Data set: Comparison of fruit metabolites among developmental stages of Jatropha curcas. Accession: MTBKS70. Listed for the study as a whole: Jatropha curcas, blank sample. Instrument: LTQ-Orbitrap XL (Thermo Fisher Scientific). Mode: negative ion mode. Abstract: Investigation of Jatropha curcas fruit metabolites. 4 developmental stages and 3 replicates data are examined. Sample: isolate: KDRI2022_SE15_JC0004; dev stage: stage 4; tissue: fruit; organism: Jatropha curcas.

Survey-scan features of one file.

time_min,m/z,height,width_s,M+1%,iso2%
42.04,577.266,8.9e4,16,-,-
42.04,1100.679,7.4e4,69,-,-
42.10,409.235,2.6e5,44,29,-
42.19,309.206,2.0e5,12,23,-
42.19,291.196,9.9e4,11,-,-
42.28,209.055,1.2e5,110,-,-
42.31,571.070,1.9e5,447,-,-
42.31,519.271,9.6e4,64,-,-
42.34,1136.657,8.1e4,157,-,-
42.40,221.962,3.5e5,859,-,-
42.40,199.097,7.4e4,46,-,-
42.66,788.376,1.2e5,12,49,-
42.69,475.245,1.3e5,11,-,-
42.90,474.261,1.1e5,21,-,-
42.96,833.355,1.3e5,410,-,-
42.96,226.064,8.6e4,42,-,-
43.04,485.274,1.2e5,12,-,-
43.04,529.300,8.9e4,11,-,-
43.16,199.097,8.1e4,32,-,-
43.31,1099.677,7.5e4,69,-,-
43.34,1148.692,7.5e4,34,-,-
43.43,864.429,2.1e5,9,23,-
43.43,551.297,9.9e4,11,-,-
43.46,291.195,1.1e5,9,-,-
43.54,1449.789,3.4e5,569,-,-
43.54,834.359,7.4e4,108,-,-
43.60,699.216,1.0e5,51,-,-
43.66,375.292,1.1e5,41,-,-
43.96,1051.283,1.9e5,752,-,-
43.96,295.227,1.2e5,23,-,-
44.10,561.326,2.4e5,12,28,-
44.10,199.095,8.0e4,71,-,-
44.16,452.277,2.0e5,16,25,-
44.19,425.256,9.0e4,39,-,-
44.25,595.287,1.7e5,19,37,-
44.37,1050.290,1.4e5,194,-,-
44.55,199.095,8.5e4,69,-,-
44.63,776.550,1.9e5,403,-,-
44.66,161.045,2.6e5,95,-,-
44.69,739.526,1.7e5,318,-,-
